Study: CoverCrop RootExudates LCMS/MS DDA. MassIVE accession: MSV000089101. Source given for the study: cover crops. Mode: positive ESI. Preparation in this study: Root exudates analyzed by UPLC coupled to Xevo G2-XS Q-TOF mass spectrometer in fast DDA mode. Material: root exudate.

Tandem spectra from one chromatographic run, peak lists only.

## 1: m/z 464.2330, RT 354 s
masses = np.array([112.1132, 257.0642, 293.1420, 310.2526, 344.3100, 382.2349, 427.4227, 446.3048, 446.3270, 447.2583])
heights = np.array([61.6, 60.5, 60.5, 56.2, 50.8, 65.9, 59.4, 100.0, 62.7, 86.4])

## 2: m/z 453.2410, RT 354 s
masses = np.array([112.1132, 180.0386, 199.1566, 210.1091, 210.1610, 217.1070, 224.0603, 224.1044, 274.1104, 300.1729, 306.1594, 307.0175, 328.1220, 341.1706, 347.2291, 380.7856, 437.2381, 453.2459])
heights = np.array([28.1, 34.5, 28.2, 35.3, 31.0, 33.9, 28.2, 34.5, 31.0, 33.3, 29.3, 36.7, 43.7, 28.2, 50.5, 32.7, 46.4, 100.0])

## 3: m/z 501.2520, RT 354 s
masses = np.array([89.0597, 133.0847, 147.1006, 152.0898, 192.1054, 207.0678, 280.0616, 369.2563, 375.1826, 403.1197, 420.2330, 426.1029, 443.0973, 443.1161, 445.4026, 462.7661, 484.2491, 484.2950])
heights = np.array([67.1, 68.6, 100.0, 41.8, 34.7, 42.2, 38.7, 44.2, 37.1, 41.0, 35.5, 52.1, 63.1, 71.7, 45.8, 59.2, 40.2, 56.8])

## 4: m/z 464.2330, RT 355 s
masses = np.array([114.0916, 147.0909, 180.1806, 207.0627, 213.0827, 365.1997, 418.2176])
heights = np.array([100.0, 43.6, 47.9, 36.4, 52.6, 64.3, 45.7])

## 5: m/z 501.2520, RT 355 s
masses = np.array([101.1230, 103.0825, 147.1099, 228.1639, 260.0887, 261.1315, 269.0447, 284.0822, 359.0798, 384.2251, 392.2930, 394.2208, 418.0426, 421.2206, 458.1716, 480.2448, 484.2480, 501.2508])
heights = np.array([9.6, 11.0, 16.8, 9.8, 10.8, 10.0, 8.3, 19.6, 17.5, 9.0, 10.4, 8.3, 16.7, 16.4, 8.7, 9.0, 16.4, 100.0])

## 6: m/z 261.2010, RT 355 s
masses = np.array([97.0766, 179.1552, 192.1157])
heights = np.array([100.0, 69.1, 4.2])

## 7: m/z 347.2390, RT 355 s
masses = np.array([165.1035, 183.1109, 247.1753, 247.1903, 265.1914, 266.1902])
heights = np.array([18.1, 12.6, 7.6, 6.9, 100.0, 8.5])

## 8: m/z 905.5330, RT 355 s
masses = np.array([557.2195, 580.0349, 647.1872, 652.1817, 660.4214, 665.4434, 670.1264, 677.4884, 715.3041, 766.2105, 785.2967, 790.3684, 796.7784, 808.7354, 827.5312, 847.3637, 869.7387, 905.5265])
heights = np.array([3.0, 0.9, 0.8, 0.7, 0.7, 3.8, 0.8, 1.0, 1.7, 0.7, 0.7, 0.7, 1.0, 1.6, 1.0, 1.0, 1.7, 100.0])

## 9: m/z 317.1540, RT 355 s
masses = np.array([154.0116, 160.9870, 165.0979, 171.0497, 217.0961, 218.0110, 219.1705, 235.1071, 235.1792, 235.1916, 236.1136, 236.1321, 236.1640, 236.1759, 276.1588, 277.1722, 299.1733, 300.2389])
heights = np.array([10.6, 12.9, 15.2, 16.2, 14.3, 15.0, 9.6, 100.0, 28.5, 15.8, 17.9, 12.2, 53.8, 30.1, 11.9, 11.3, 24.2, 16.9])

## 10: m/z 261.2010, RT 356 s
masses = np.array([97.0767, 98.0722, 98.0838, 135.0479, 162.0557, 179.1529])
heights = np.array([100.0, 6.3, 7.5, 4.1, 4.4, 77.7])

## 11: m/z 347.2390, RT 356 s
masses = np.array([165.1001, 165.1091, 183.1147, 247.1871, 265.1907, 266.1741, 266.1972, 283.1756])
heights = np.array([27.2, 18.5, 11.4, 5.0, 100.0, 4.8, 10.9, 4.9])

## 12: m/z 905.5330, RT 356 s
masses = np.array([285.1304, 332.1013, 355.2352, 492.4504, 589.1326, 611.2478, 677.7463, 698.8365, 767.3493, 781.1092, 790.6788, 794.3391, 808.3550, 857.8224, 860.2682, 871.1155, 884.2324, 905.5304])
heights = np.array([1.2, 1.1, 1.1, 1.1, 1.3, 1.3, 2.4, 1.3, 3.2, 1.3, 1.1, 1.1, 1.1, 2.0, 1.4, 1.5, 1.1, 100.0])

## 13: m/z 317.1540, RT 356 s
masses = np.array([100.1165, 135.0172, 153.0311, 173.1343, 174.0146, 183.1285, 218.0092, 235.1064, 235.1557, 236.1129, 236.1642, 236.2122, 237.1673, 274.2205, 277.1852, 299.1784, 300.2331, 303.2983])
heights = np.array([5.2, 5.1, 5.1, 5.7, 6.1, 8.7, 7.0, 100.0, 6.3, 5.1, 27.4, 5.5, 5.1, 5.2, 6.3, 8.7, 6.9, 5.9])

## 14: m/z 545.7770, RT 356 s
masses = np.array([84.0769, 84.0855, 103.0755, 133.0919, 144.1038, 145.0972, 204.1899, 268.7144, 282.1994, 299.0776, 355.0986, 435.7122, 445.1417, 474.2518, 497.2434, 507.1303, 528.3367])
heights = np.array([4.3, 25.7, 4.3, 9.6, 100.0, 4.9, 4.7, 5.4, 4.0, 5.9, 4.7, 4.7, 4.0, 4.3, 4.5, 18.6, 9.9])

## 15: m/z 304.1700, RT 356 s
masses = np.array([91.0522, 122.0352, 122.0431, 140.0459, 141.0441, 149.0671, 151.0900, 176.1480, 205.1774, 222.1224, 222.1331, 223.1231, 286.2198, 287.2160])
heights = np.array([5.1, 11.2, 4.8, 53.1, 6.6, 4.8, 4.2, 8.8, 4.3, 100.0, 33.7, 4.9, 5.3, 11.2])

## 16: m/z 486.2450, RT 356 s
masses = np.array([74.0285, 110.0988, 149.0236, 149.0340, 172.1076, 215.0696, 255.1645, 292.1207, 306.2195, 310.1687, 328.1852, 359.1346, 386.1784, 404.1370, 424.2321, 427.0942, 445.1724, 455.2533])
heights = np.array([53.7, 64.2, 94.1, 62.7, 85.1, 86.6, 52.2, 50.8, 79.1, 100.0, 65.7, 50.8, 53.7, 65.7, 61.2, 64.2, 50.8, 55.2])

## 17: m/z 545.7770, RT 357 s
masses = np.array([84.0814, 84.0872, 89.0626, 133.0917, 144.0985, 144.1085, 145.1039, 331.1064, 445.1362, 452.2809, 455.2079, 463.2942, 474.2574, 474.7644, 484.3153, 500.2560, 500.7281, 507.1360])
heights = np.array([26.9, 6.5, 5.2, 7.2, 100.0, 92.0, 14.1, 12.3, 9.8, 7.6, 5.7, 7.0, 5.4, 7.1, 9.0, 9.2, 6.2, 18.4])

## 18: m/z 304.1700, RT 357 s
masses = np.array([107.0520, 122.0422, 131.0882, 133.1075, 140.0467, 149.0619, 188.9947, 204.1459, 205.1415, 222.1267, 222.1833, 223.1061, 223.1278, 223.1429, 223.1841, 286.0885])
heights = np.array([6.2, 5.6, 4.6, 7.9, 73.0, 4.6, 4.8, 8.3, 5.6, 100.0, 4.5, 7.0, 15.7, 4.4, 5.3, 5.4])

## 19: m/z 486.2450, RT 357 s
masses = np.array([85.0679, 120.0827, 135.0807, 137.1115, 230.8903, 235.1525, 237.0947, 241.1704, 253.1647, 275.1096, 324.1404, 338.0785, 364.1670, 398.1332, 432.2825, 438.2663, 440.2426, 469.2722])
heights = np.array([87.6, 85.2, 70.4, 44.4, 50.6, 55.6, 54.3, 63.0, 84.0, 53.1, 93.9, 71.6, 53.1, 61.8, 88.8, 100.0, 46.9, 70.4])

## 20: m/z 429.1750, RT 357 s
masses = np.array([102.0565, 102.0623, 135.0812, 149.0234, 161.0899, 173.0987, 193.0517, 234.1129, 235.1125, 389.1937, 401.2002, 401.2152])
heights = np.array([19.9, 6.5, 27.0, 7.0, 4.7, 24.7, 7.2, 100.0, 7.9, 4.6, 4.5, 6.5])

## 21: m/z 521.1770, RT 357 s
masses = np.array([401.1656])
heights = np.array([100.0])

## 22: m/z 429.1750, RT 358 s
masses = np.array([102.0557, 135.0779, 149.0146, 149.0275, 161.0970, 168.0640, 173.0990, 193.0522, 234.1123, 234.1289, 235.1214, 263.1767, 302.1938, 331.1334, 401.2103, 402.2209, 411.1835, 412.2816])
heights = np.array([40.8, 16.2, 5.9, 10.5, 15.0, 6.1, 46.1, 11.2, 100.0, 19.8, 9.1, 7.3, 9.9, 6.1, 13.1, 6.6, 7.3, 6.2])

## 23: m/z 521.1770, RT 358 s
masses = np.array([267.1299, 309.2144])
heights = np.array([100.0, 94.3])

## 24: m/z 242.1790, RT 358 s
masses = np.array([57.0339, 83.0850, 83.0905, 91.0514, 97.1010, 100.0800, 100.1114, 103.0607, 107.0889, 117.0727, 125.0964, 128.1473, 141.0731, 141.0790, 147.0454, 154.0808, 169.1071, 224.1421])
heights = np.array([28.5, 92.1, 52.6, 30.1, 96.3, 36.1, 100.0, 37.1, 25.3, 32.8, 60.3, 26.4, 62.7, 29.5, 33.3, 33.3, 54.3, 31.4])

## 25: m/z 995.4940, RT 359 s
masses = np.array([443.6520, 592.1448, 602.3337, 652.0692, 689.3798, 760.3978, 809.7988, 815.3076, 823.6821, 824.3342, 844.4284, 880.1303, 889.3215, 932.3519, 939.7560, 977.3931, 979.8098, 988.3488])
heights = np.array([71.9, 100.0, 51.6, 46.9, 39.1, 43.8, 39.1, 42.2, 65.6, 62.5, 50.0, 39.1, 43.8, 57.8, 62.5, 39.1, 53.1, 57.8])

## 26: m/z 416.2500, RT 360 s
masses = np.array([176.1433, 177.1547, 317.1550, 331.1625, 331.1775, 334.2436, 345.1891, 398.3089])
heights = np.array([100.0, 5.4, 4.5, 4.4, 6.0, 4.6, 5.3, 4.8])

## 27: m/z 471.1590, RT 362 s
masses = np.array([195.0630, 213.0714, 281.1006, 282.1075, 299.1125, 300.1173, 367.1392, 385.1476, 386.1532])
heights = np.array([28.7, 18.6, 100.0, 7.9, 51.8, 4.3, 43.6, 34.9, 6.2])

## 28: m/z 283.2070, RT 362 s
masses = np.array([100.1152, 100.1220, 109.1095, 121.0993, 128.0782, 132.0850, 138.1215, 138.1300, 138.1397, 139.1131, 140.0779, 149.0643, 156.1357, 166.1181, 166.1270, 250.1320, 254.1060, 269.0736])
heights = np.array([35.7, 18.3, 15.4, 27.6, 10.3, 10.3, 23.2, 75.7, 11.1, 16.1, 14.4, 11.3, 15.4, 30.6, 100.0, 10.3, 10.6, 13.2])

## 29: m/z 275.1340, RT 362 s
masses = np.array([95.0887, 97.0618, 105.0787, 109.0635, 111.0564, 121.0693, 129.0771, 147.0832, 150.1370, 159.0778, 171.1298, 172.0960, 193.1304, 193.1387, 194.1396, 201.1293, 229.1645, 258.2276])
heights = np.array([21.5, 28.3, 13.8, 27.4, 100.0, 15.7, 23.7, 26.4, 20.3, 14.5, 14.6, 30.7, 34.1, 97.6, 14.4, 23.1, 31.5, 21.8])

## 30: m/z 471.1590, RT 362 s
masses = np.array([195.0640, 213.0742, 281.1003, 282.1020, 299.1107, 300.1129, 367.1377, 368.1411, 385.1453, 386.1506])
heights = np.array([28.7, 16.1, 100.0, 4.9, 56.0, 4.6, 48.4, 5.5, 35.0, 5.6])

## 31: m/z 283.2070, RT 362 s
masses = np.array([93.0692, 97.0317, 100.1140, 107.0915, 121.1048, 138.1299, 140.0661, 159.0818, 164.0808, 166.1134, 166.1256, 184.0952, 200.1158, 201.0151, 227.1168, 238.1667, 256.2137, 266.1917])
heights = np.array([11.4, 6.5, 32.7, 9.3, 13.1, 100.0, 6.7, 11.4, 7.1, 7.8, 47.9, 6.3, 7.1, 6.9, 11.0, 6.9, 5.9, 13.5])

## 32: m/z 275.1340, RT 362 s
masses = np.array([105.0692, 109.1024, 111.0547, 117.0720, 145.1047, 150.1040, 159.0577, 171.1239, 173.1018, 176.0806, 193.1385, 194.0980, 194.1359, 211.1467, 229.1493, 229.1626, 257.2112, 258.2188])
heights = np.array([18.6, 16.8, 17.3, 22.2, 12.1, 12.6, 11.2, 30.2, 12.0, 13.7, 100.0, 15.1, 11.5, 12.9, 10.1, 18.6, 11.8, 21.8])

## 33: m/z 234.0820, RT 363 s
masses = np.array([91.0517, 95.0507, 105.0695, 107.0509, 108.0567, 115.0547, 115.0621, 117.0697, 117.0782, 127.0539, 128.0592, 129.0698, 130.0768, 135.0808, 145.0643, 147.0812, 150.0674, 158.0725])
heights = np.array([6.4, 10.6, 16.0, 100.0, 4.9, 16.3, 6.4, 18.7, 12.6, 6.0, 8.6, 5.4, 15.9, 86.3, 10.3, 8.3, 5.2, 8.6])

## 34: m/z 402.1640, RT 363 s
masses = np.array([135.0797, 135.0863, 136.0845, 145.0650, 147.0788, 161.0969, 173.0967, 209.1167, 210.1182, 234.1133, 235.1155, 331.2086, 366.2257])
heights = np.array([58.6, 23.4, 5.7, 5.1, 10.2, 21.0, 58.0, 34.2, 4.1, 100.0, 17.2, 20.5, 8.4])

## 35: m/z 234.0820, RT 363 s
masses = np.array([91.0545, 95.0483, 95.0546, 105.0699, 106.0802, 107.0503, 115.0509, 117.0701, 117.0753, 119.0886, 127.0519, 131.0501, 131.0807, 134.0968, 135.0786, 135.0865, 145.0668, 147.0792])
heights = np.array([16.8, 10.0, 15.4, 25.8, 7.2, 100.0, 13.2, 33.9, 14.3, 10.6, 9.1, 9.5, 9.2, 13.8, 54.7, 35.8, 8.5, 11.5])

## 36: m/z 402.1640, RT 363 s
masses = np.array([107.0468, 107.0524, 135.0822, 147.0806, 148.0880, 161.0925, 161.0999, 173.0954, 173.1051, 174.1010, 209.1206, 234.1134, 235.1171, 331.2031, 331.2194, 366.2282])
heights = np.array([4.4, 5.7, 79.7, 10.5, 4.1, 9.0, 21.4, 46.5, 13.8, 5.2, 31.6, 100.0, 7.5, 14.9, 9.7, 4.9])

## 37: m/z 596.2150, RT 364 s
masses = np.array([89.0592, 149.0233, 150.0259, 193.0485, 237.0786, 281.1013, 473.1414, 474.1490])
heights = np.array([10.2, 100.0, 5.7, 11.2, 10.2, 27.1, 42.8, 12.0])

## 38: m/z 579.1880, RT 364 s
masses = np.array([89.0612, 133.0896, 149.0241, 150.0299, 193.0492, 193.0608, 237.0741, 237.0888, 281.1054, 473.1452, 570.7502])
heights = np.array([7.6, 7.4, 100.0, 8.6, 12.7, 5.8, 7.9, 5.8, 30.2, 13.5, 4.4])

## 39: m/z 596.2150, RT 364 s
masses = np.array([89.0606, 149.0229, 150.0273, 193.0520, 237.0744, 281.1010, 281.1142, 282.1057, 473.1451, 474.1490])
heights = np.array([6.2, 100.0, 5.9, 10.8, 10.1, 25.1, 8.1, 4.7, 40.7, 7.8])

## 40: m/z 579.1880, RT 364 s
masses = np.array([84.0874, 89.0637, 149.0234, 149.0309, 150.0302, 177.1167, 193.0512, 215.9139, 237.0740, 281.1036, 289.0822, 473.1460])
heights = np.array([4.3, 7.5, 100.0, 26.6, 6.1, 6.8, 35.6, 4.2, 18.3, 33.8, 4.7, 14.0])

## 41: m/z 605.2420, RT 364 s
masses = np.array([95.0107, 138.0563, 146.0607, 166.0490, 166.0561, 182.0835, 231.1515, 259.1451, 282.1171, 295.1612, 311.1003, 311.1127, 312.1046, 321.1429, 395.2023, 396.1945, 424.1973, 440.2151])
heights = np.array([9.1, 41.2, 55.6, 26.4, 10.2, 9.8, 55.4, 100.0, 44.1, 14.7, 24.0, 15.6, 8.6, 9.6, 9.4, 18.1, 8.9, 16.2])

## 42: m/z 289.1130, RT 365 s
masses = np.array([121.0314, 138.0583, 161.0618, 173.0618, 187.0799, 188.0892, 208.1087, 208.1324, 208.1463])
heights = np.array([4.6, 4.5, 100.0, 13.5, 14.9, 8.5, 4.5, 51.0, 9.5])

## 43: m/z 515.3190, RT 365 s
masses = np.array([230.1534, 234.1700, 278.1077, 360.0919, 386.2677, 387.2281, 411.1221, 434.1149, 434.1476, 441.3200, 451.7130, 469.3476, 470.3555, 471.3358, 489.3046, 493.2333, 497.3311, 515.3114])
heights = np.array([50.9, 28.5, 22.4, 24.8, 59.7, 23.0, 27.3, 33.9, 50.9, 31.5, 35.1, 89.6, 45.4, 49.7, 24.8, 25.4, 26.0, 100.0])

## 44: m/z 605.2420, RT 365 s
masses = np.array([138.0564, 146.0600, 166.0479, 166.0556, 229.0559, 231.1530, 259.1432, 260.1409, 275.1437, 282.1068, 282.1195, 311.1067, 383.1930, 395.1987, 396.1947, 397.1923, 440.2113, 440.2354])
heights = np.array([37.4, 54.8, 17.1, 33.3, 12.2, 27.1, 100.0, 14.5, 20.4, 17.2, 19.7, 17.2, 12.4, 22.1, 14.5, 12.9, 14.5, 23.3])

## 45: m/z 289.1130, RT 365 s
masses = np.array([133.0679, 144.0557, 145.0150, 147.0514, 161.0593, 161.0709, 162.0627, 171.0785, 173.0600, 173.0691, 187.0786, 188.0866, 190.0606, 207.1161, 208.1347, 208.1473, 272.2177])
heights = np.array([4.6, 4.8, 5.6, 5.0, 100.0, 12.6, 9.2, 4.2, 4.1, 10.3, 18.1, 8.4, 4.6, 5.8, 60.5, 19.5, 5.7])

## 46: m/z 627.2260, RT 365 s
masses = np.array([237.1718, 278.1858, 342.1760, 376.2534, 413.1197, 423.0891, 448.1853, 454.0399, 461.7142, 522.2367, 524.2943, 529.3186, 537.3785, 546.3369, 606.4296, 609.3563, 610.2966, 610.3705])
heights = np.array([55.7, 39.3, 41.8, 81.0, 98.8, 64.6, 40.5, 49.4, 79.7, 72.2, 100.0, 67.1, 55.7, 39.3, 48.1, 68.4, 50.6, 46.8])

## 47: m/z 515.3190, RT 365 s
masses = np.array([133.0948, 185.1020, 201.1634, 259.1169, 284.3217, 305.1200, 320.1823, 374.2753, 403.1953, 416.8058, 417.1808, 434.1209, 434.1333, 434.2178, 469.3490, 472.3167, 498.3268, 506.3193])
heights = np.array([32.9, 38.2, 27.5, 31.5, 39.6, 29.5, 42.9, 30.2, 28.4, 32.2, 26.2, 35.1, 27.5, 32.9, 100.0, 32.9, 64.8, 40.9])

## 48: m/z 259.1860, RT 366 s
masses = np.array([68.0455, 68.0497, 68.0547, 83.0877, 95.0607, 150.1280, 177.1386, 177.1520, 178.1412])
heights = np.array([5.0, 11.3, 7.0, 15.2, 60.7, 54.0, 100.0, 12.6, 12.5])

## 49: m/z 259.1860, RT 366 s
masses = np.array([68.0490, 68.0556, 83.0881, 95.0588, 95.0661, 150.1274, 177.1392, 178.1367, 178.1470])
heights = np.array([14.2, 4.6, 10.1, 29.8, 13.5, 41.7, 100.0, 4.5, 8.4])

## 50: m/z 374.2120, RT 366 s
masses = np.array([247.1429])
heights = np.array([100.0])

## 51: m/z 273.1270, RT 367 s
masses = np.array([95.0892, 102.0926, 107.0523, 117.0787, 147.1203, 173.1010, 173.9605, 191.0797, 191.0934, 192.0580, 214.1588, 228.0986, 237.1698, 255.1059, 255.1991, 256.1756, 256.2091, 265.1830])
heights = np.array([45.8, 35.0, 43.9, 35.5, 36.4, 34.6, 45.8, 75.4, 71.9, 35.5, 40.2, 35.5, 38.3, 38.3, 28.0, 80.4, 100.0, 41.1])

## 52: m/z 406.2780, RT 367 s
masses = np.array([112.1103, 149.1362, 154.1265, 177.0258, 193.0563, 223.0948, 233.0816, 263.0608, 264.2250, 282.2630, 288.2052, 325.1873, 325.2055, 333.2697, 348.1309, 363.3088, 389.2263, 389.2771])
heights = np.array([48.8, 33.3, 52.0, 32.6, 56.0, 37.9, 42.4, 42.4, 61.1, 34.1, 34.8, 32.6, 53.8, 38.6, 34.8, 43.2, 100.0, 32.6])

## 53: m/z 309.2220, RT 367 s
masses = np.array([91.0632, 93.0452, 105.0331, 105.0399, 109.0786, 112.1116, 118.0857, 143.0497, 145.1051, 165.0935, 200.1668, 201.1670, 209.1307, 223.0771, 227.1743, 227.1900, 234.1519, 245.0910])
heights = np.array([33.5, 32.3, 72.7, 89.0, 31.2, 95.9, 100.0, 73.5, 59.2, 50.0, 94.1, 47.6, 27.1, 41.8, 51.1, 60.9, 35.3, 41.5])

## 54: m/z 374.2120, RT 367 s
masses = np.array([247.1423, 248.1550])
heights = np.array([100.0, 7.3])

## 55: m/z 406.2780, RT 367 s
masses = np.array([100.1202, 114.0939, 154.1257, 155.1337, 233.0956, 251.2238, 270.1016, 300.1927, 307.2009, 310.2695, 319.1957, 326.2980, 333.1650, 334.1110, 335.9922, 363.1163, 365.2154, 371.1862])
heights = np.array([34.0, 31.1, 100.0, 27.7, 55.9, 24.8, 23.6, 34.6, 36.3, 29.4, 35.1, 27.7, 25.9, 25.3, 35.1, 34.0, 43.2, 29.4])

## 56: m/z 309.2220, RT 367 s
masses = np.array([101.0615, 105.0354, 106.0415, 109.1034, 112.1137, 115.0579, 118.0875, 128.0714, 137.1040, 143.0543, 144.0635, 145.1038, 161.1003, 167.0855, 200.1586, 200.1721, 227.1690, 293.2353])
heights = np.array([15.6, 35.5, 12.3, 11.7, 26.3, 15.4, 30.3, 18.8, 15.4, 100.0, 11.7, 15.6, 11.5, 26.3, 13.8, 29.7, 17.6, 12.5])

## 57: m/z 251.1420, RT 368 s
masses = np.array([80.0535, 83.0865, 98.0952, 98.1024, 98.1062, 109.0734, 109.1027, 124.0790, 141.1056, 164.1119, 169.0971, 196.1176, 208.1127, 210.1336, 215.1612, 222.1271, 236.1446, 237.1514])
heights = np.array([20.7, 26.6, 50.9, 100.0, 37.2, 27.1, 22.5, 73.2, 31.1, 57.5, 28.0, 24.0, 20.7, 28.9, 26.6, 31.2, 54.6, 54.5])

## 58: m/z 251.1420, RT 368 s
masses = np.array([81.0725, 95.0883, 98.0954, 98.1020, 105.0720, 126.1373, 149.0648, 150.0349, 151.1067, 169.0976, 196.1125, 208.1080, 208.1173, 212.0792, 222.1069, 222.1269, 224.0633, 237.1548])
heights = np.array([33.4, 27.1, 89.4, 100.0, 34.5, 23.0, 20.7, 32.8, 21.9, 31.6, 39.7, 48.1, 56.8, 21.9, 30.5, 55.9, 19.6, 77.9])

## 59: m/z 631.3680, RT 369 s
masses = np.array([419.3338, 437.3433, 438.3460, 455.3512, 456.3575, 613.3782, 614.3965])
heights = np.array([4.2, 100.0, 24.7, 88.6, 22.3, 15.0, 4.2])

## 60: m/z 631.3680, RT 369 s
masses = np.array([419.3325, 437.3424, 438.3452, 455.3514, 456.3561, 613.3707, 614.3751])
heights = np.array([4.9, 100.0, 22.6, 97.7, 25.7, 13.5, 6.1])

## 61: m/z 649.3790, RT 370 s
masses = np.array([437.3423, 438.3460, 455.3526, 456.3577, 473.3658, 474.3628])
heights = np.array([27.0, 7.0, 100.0, 26.8, 8.8, 4.4])

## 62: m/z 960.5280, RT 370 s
masses = np.array([191.1741, 191.1852, 439.3536, 455.3531, 456.3570, 457.3642, 458.3566, 458.3758, 473.3674, 474.3698, 475.3759, 476.3840, 615.3910, 616.3993, 632.3773, 633.4017, 634.3950, 652.4097])
heights = np.array([7.5, 9.3, 18.7, 17.7, 40.1, 100.0, 22.2, 24.3, 8.2, 21.1, 20.0, 10.7, 9.1, 14.2, 7.1, 16.5, 8.4, 15.8])

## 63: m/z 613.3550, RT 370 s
masses = np.array([175.1481, 207.0686, 335.2238, 384.3418, 413.1387, 437.3283, 437.3451, 437.3663, 438.3345, 438.3492, 444.7069, 455.3498, 455.3826, 456.3544, 498.2466, 498.7321, 577.3546, 595.3775])
heights = np.array([14.8, 8.1, 12.5, 12.5, 13.0, 26.2, 100.0, 17.2, 9.5, 12.7, 14.0, 61.8, 16.2, 11.3, 8.8, 8.3, 9.3, 9.9])

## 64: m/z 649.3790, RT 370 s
masses = np.array([437.3411, 438.3424, 455.3527, 456.3538, 473.3674])
heights = np.array([28.2, 4.5, 100.0, 24.7, 7.1])

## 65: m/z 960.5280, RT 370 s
masses = np.array([191.1871, 438.3428, 439.3481, 439.3666, 455.3606, 456.3576, 457.3651, 457.3936, 458.3721, 473.3737, 474.3672, 475.3687, 475.3825, 476.3816, 476.4019, 632.1494, 633.3917, 652.4293])
heights = np.array([13.0, 16.9, 13.0, 13.9, 17.6, 85.3, 100.0, 33.5, 80.8, 29.3, 23.7, 26.0, 31.4, 13.9, 19.1, 14.5, 17.3, 13.5])

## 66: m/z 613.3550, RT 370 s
masses = np.array([149.0690, 173.1369, 362.0410, 419.3357, 427.2552, 437.3392, 455.3555, 456.3618, 460.9692, 483.1943, 489.7357, 565.3740, 583.2589, 595.3595, 595.3872, 596.2443, 596.3065, 613.3472])
heights = np.array([14.7, 18.2, 14.4, 16.0, 13.1, 90.8, 100.0, 25.5, 12.7, 17.0, 15.4, 19.6, 16.0, 14.1, 31.4, 14.1, 13.7, 82.2])

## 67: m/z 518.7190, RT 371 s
masses = np.array([112.1097, 147.1292, 190.1363, 231.1711, 237.0830, 257.1977, 261.0315, 261.9286, 301.1501, 319.1424, 322.1494, 335.0277, 419.2682, 437.3428, 455.3577, 481.0851, 498.2385, 510.7853])
heights = np.array([33.8, 39.4, 31.7, 32.4, 37.3, 31.7, 69.7, 38.7, 31.0, 29.6, 35.2, 56.3, 31.7, 52.1, 37.2, 100.0, 75.4, 34.5])

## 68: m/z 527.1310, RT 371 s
masses = np.array([149.0210, 177.1131, 251.0911, 251.1050, 252.0975, 295.1080, 295.1256, 305.0952, 321.0911, 321.1029, 339.1547, 360.1689, 380.3001, 392.2519, 463.2358, 469.1201, 491.2317, 509.2411])
heights = np.array([24.6, 9.4, 100.0, 15.5, 36.8, 14.2, 11.9, 12.1, 21.6, 13.2, 11.0, 9.8, 10.4, 9.8, 18.1, 35.6, 10.4, 12.7])

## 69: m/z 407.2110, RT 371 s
masses = np.array([89.0668, 139.0527, 187.0739, 190.1221, 220.1522, 220.1907, 264.0630, 273.1393, 285.2043, 294.1429, 318.2859, 325.1537, 345.2417, 362.2086, 372.2130, 389.2265, 389.2432, 390.2336])
heights = np.array([27.6, 28.6, 15.2, 12.1, 14.3, 36.8, 23.2, 12.5, 17.6, 13.1, 25.2, 17.6, 12.8, 15.5, 12.8, 100.0, 28.6, 33.8])

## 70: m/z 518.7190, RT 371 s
masses = np.array([99.0474, 112.1106, 136.0894, 163.1621, 196.1723, 285.1216, 313.1914, 390.2461, 403.2531, 409.6550, 416.1923, 419.3423, 452.2508, 481.0895, 489.9210, 492.3106, 498.2328, 503.9297])
heights = np.array([54.3, 29.1, 52.0, 30.7, 36.2, 37.0, 29.9, 42.5, 41.6, 55.1, 34.6, 41.7, 34.6, 100.0, 40.2, 44.9, 74.8, 30.7])

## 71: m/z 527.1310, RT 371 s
masses = np.array([149.0219, 149.0308, 165.0219, 185.1438, 222.9753, 223.0855, 251.0908, 277.0697, 286.0016, 290.1418, 295.1128, 296.1192, 321.0945, 382.2822, 393.3720, 447.0811, 464.2484, 482.1768])
heights = np.array([27.6, 33.5, 8.5, 8.3, 14.1, 11.3, 100.0, 19.7, 7.8, 10.0, 19.2, 8.3, 19.9, 10.3, 9.1, 8.8, 7.8, 11.4])

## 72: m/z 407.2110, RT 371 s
masses = np.array([93.0726, 100.1136, 112.1144, 121.0398, 139.0512, 156.0840, 163.1064, 171.0734, 189.0978, 280.2177, 281.1493, 291.2016, 325.1654, 344.1842, 345.2548, 389.2291, 390.2354, 390.2560])
heights = np.array([24.2, 23.7, 37.3, 53.1, 30.9, 30.4, 30.8, 23.2, 27.8, 29.4, 26.8, 23.2, 39.7, 26.3, 30.9, 100.0, 53.6, 26.3])

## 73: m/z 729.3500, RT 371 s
masses = np.array([319.1341, 319.1505, 464.1904, 711.3516, 712.3567, 729.3547])
heights = np.array([5.4, 7.2, 7.2, 100.0, 38.8, 35.4])

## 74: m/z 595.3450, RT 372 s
masses = np.array([152.1164, 156.0991, 239.1500, 244.1591, 284.1290, 312.1023, 327.1263, 346.0437, 392.2345, 417.4346, 453.7956, 494.3170, 494.3964, 519.7028, 522.1639, 527.7192, 560.0614, 569.7670])
heights = np.array([50.7, 53.6, 52.2, 71.0, 59.4, 65.2, 46.4, 47.8, 44.9, 46.4, 62.3, 85.5, 52.2, 50.7, 47.8, 100.0, 49.3, 44.9])
